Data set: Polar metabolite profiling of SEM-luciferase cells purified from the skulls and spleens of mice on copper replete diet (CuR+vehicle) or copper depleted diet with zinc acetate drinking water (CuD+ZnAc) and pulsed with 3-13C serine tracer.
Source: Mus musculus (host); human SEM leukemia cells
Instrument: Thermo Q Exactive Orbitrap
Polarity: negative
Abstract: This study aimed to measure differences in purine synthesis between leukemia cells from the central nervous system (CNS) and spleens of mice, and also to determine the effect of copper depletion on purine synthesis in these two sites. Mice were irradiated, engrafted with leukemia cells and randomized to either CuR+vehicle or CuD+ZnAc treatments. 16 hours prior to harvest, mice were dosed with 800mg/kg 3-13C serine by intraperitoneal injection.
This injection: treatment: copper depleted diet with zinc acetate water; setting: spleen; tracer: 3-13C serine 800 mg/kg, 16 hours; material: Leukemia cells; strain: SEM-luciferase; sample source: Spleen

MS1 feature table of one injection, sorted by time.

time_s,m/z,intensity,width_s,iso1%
16,107.036,2.8e5,15,-
19,286.920,9.2e4,86,-
28,155.001,1.2e5,6,-
30,107.037,2.6e5,18,-
30,400.869,1.8e5,89,-
32,132.057,4.4e5,7,-
32,163.063,2.7e5,7,-
40,106.041,2.2e6,6,-
40,132.057,1.2e6,5,-
40,107.037,1.1e6,6,-
40,148.052,6.6e5,5,-
40,171.068,6.1e5,5,-
40,121.052,5.7e5,5,-
40,163.063,5.7e5,5,-
40,145.052,5.2e5,5,-
40,134.036,4.5e5,5,-
40,133.052,4.0e5,7,-
40,136.052,4.0e5,6,-
40,175.063,3.6e5,7,-
40,157.052,3.5e5,5,-
40,120.057,3.3e5,5,-
40,130.041,3.3e5,7,-
40,118.041,3.2e5,7,-
40,122.036,3.1e5,8,-
40,159.068,3.1e5,6,-
40,162.068,2.8e5,7,-
40,160.052,2.3e5,12,-
40,150.068,2.1e5,7,-
40,119.025,1.5e5,12,-
40,138.068,1.2e5,9,-
40,116.026,1.1e5,33,-
40,203.094,9.4e4,27,-
41,334.897,2.2e5,91,-
42,100.986,2.0e6,7,-
42,125.900,2.2e5,12,-
44,520.832,8.3e4,48,-
46,232.925,1.2e5,14,-
46,194.940,9.2e4,27,-
47,132.057,9.1e5,7,-
47,107.037,6.6e5,6,-
47,171.068,4.7e5,7,-
47,121.052,4.1e5,7,-
47,159.068,3.7e5,7,-
47,157.052,3.2e5,6,-
47,133.052,2.7e5,6,-
47,122.036,2.5e5,6,-
47,118.041,2.1e5,6,-
47,198.079,2.0e5,13,-
47,107.025,1.5e5,15,-
49,163.063,4.8e5,7,-
49,189.078,2.4e5,7,-
51,125.900,1.9e5,11,-
53,268.925,1.2e5,91,-
54,228.013,1.6e5,12,-
55,125.900,2.3e5,16,-
55,206.950,1.5e5,81,-
56,132.057,2.5e6,6,-
56,107.037,2.4e6,7,-
56,145.052,1.2e6,6,-
56,171.068,1.2e6,6,-
56,148.052,1.1e6,6,-
56,163.063,1.1e6,6,-
56,121.052,9.8e5,6,-
56,157.052,9.2e5,5,-
56,134.036,8.4e5,6,-
56,159.068,8.3e5,7,-
56,133.052,8.2e5,7,-
56,175.063,8.1e5,7,-
56,131.036,7.3e5,5,-
56,130.041,7.0e5,7,-
56,118.041,6.9e5,5,-
56,122.036,6.7e5,6,-
56,136.052,5.9e5,7,-
56,189.079,5.6e5,7,-
56,120.057,5.4e5,9,-
56,162.068,5.2e5,7,-
56,177.079,4.9e5,6,-
56,187.063,4.8e5,6,-
56,202.074,4.5e5,6,-
56,150.068,4.1e5,6,-
56,147.068,4.1e5,9,-
56,173.083,3.6e5,7,-
56,144.057,3.5e5,8,-
56,214.074,3.3e5,8,-
56,105.046,3.3e5,7,-
56,201.078,3.2e5,6,-
56,173.047,3.0e5,8,-
56,119.025,3.0e5,5,-
56,146.073,2.8e5,8,-
56,121.041,2.6e5,7,-
56,161.047,2.5e5,6,-
56,108.021,2.5e5,8,-
56,166.063,2.5e5,9,-
56,183.068,2.2e5,9,-
56,135.057,2.1e5,8,-
56,138.068,2.0e5,10,-
56,152.047,1.8e5,9,-
56,199.062,1.7e5,11,-
56,197.083,1.4e5,13,-
56,196.063,1.3e5,21,-
56,185.047,1.3e5,13,-
56,226.110,1.3e5,7,-
56,123.020,1.2e5,7,-
58,151.052,1.5e5,8,-
59,124.052,2.5e5,61,-
59,95.025,2.2e5,7,-
59,155.001,1.5e5,15,-
59,134.073,1.3e5,13,-
59,200.174,9.2e4,55,-
60,248.582,9.5e4,56,-
61,100.986,2.3e6,125,-
63,416.843,1.1e5,89,-
66,114.936,2.4e5,7,-
66,145.984,1.6e5,63,-
66,214.145,1.5e5,56,-
68,395.152,9.5e4,49,-
68,120.999,9.2e4,75,-
69,236.005,8.5e4,15,-
69,270.208,8.3e4,55,-
71,122.968,1.1e6,98,-
71,140.978,3.5e5,90,-
71,134.973,1.7e5,59,-
71,203.987,9.1e4,81,-
71,169.001,8.8e4,51,-
72,154.948,1.9e5,9,-
72,232.925,1.5e5,7,-
72,171.961,1.4e5,70,-
72,194.940,1.0e5,23,-
72,325.205,8.6e4,13,-
73,162.960,1.3e6,83,-
73,132.057,6.2e5,5,-
73,107.036,4.5e5,5,-
73,166.958,4.2e5,145,-
73,163.063,3.6e5,5,-
73,351.013,3.2e5,83,-
73,114.936,2.5e5,6,-
73,125.900,2.1e5,16,-
73,198.079,1.8e5,6,-
73,108.022,1.1e5,27,-
73,351.162,9.0e4,23,-
73,73.030,9.0e4,25,-
74,241.181,8.2e4,16,-
75,178.934,1.9e5,79,-
76,168.008,1.2e5,47,-
79,178.015,9.5e4,27,-
80,188.940,5.8e5,81,-
80,114.936,2.6e5,7,-
81,310.878,2.0e5,92,-
81,220.888,1.3e5,51,-
81,128.010,8.7e4,36,-
81,342.200,8.3e4,57,-
82,204.914,5.1e5,81,-
82,257.140,8.7e4,35,-
83,186.114,1.4e5,78,-
85,228.932,7.1e5,83,-
85,184.968,3.1e5,92,-
85,114.936,2.3e5,5,-
85,175.063,1.2e5,21,-
85,232.925,1.2e5,15,-
85,147.068,9.3e4,19,-
87,139.004,9.5e4,46,-
90,244.906,3.2e5,90,-
90,138.942,2.6e5,100,-
90,230.011,1.1e5,68,-
92,125.900,1.9e5,15,-
92,211.135,8.6e4,53,-
93,460.331,8.8e4,6,-
94,342.200,1.3e5,5,-
94,94.978,8.5e4,12,-
94,395.152,8.2e4,16,-
95,177.093,8.8e4,5,-
97,297.884,1.3e5,85,-
97,228.994,1.2e5,9,-
97,723.483,1.1e5,5,-
97,314.169,1.1e5,77,-
99,226.997,3.5e5,10,-
99,821.537,2.6e5,7,-
99,295.886,1.9e5,43,-
99,592.366,1.5e5,7,-
100,838.567,7.3e5,21,62
100,808.517,6.1e5,20,-
100,832.517,5.3e5,17,77
100,134.895,4.7e5,37,-
100,797.538,3.8e5,10,58
100,865.510,3.1e5,7,-
100,819.523,3.0e5,13,77
100,325.169,2.9e5,8,-
100,745.507,2.8e5,7,-
100,841.510,2.2e5,9,-
100,339.184,1.7e5,9,-
101,747.522,2.3e6,15,73
101,465.306,1.4e6,13,33
101,773.539,9.4e5,13,61
101,859.540,7.6e5,14,60
101,760.520,6.3e5,23,-
101,393.770,5.9e5,25,-
101,775.555,5.6e5,23,-
101,782.504,4.5e5,12,68
101,416.762,3.3e5,15,71
101,806.503,3.2e5,9,-
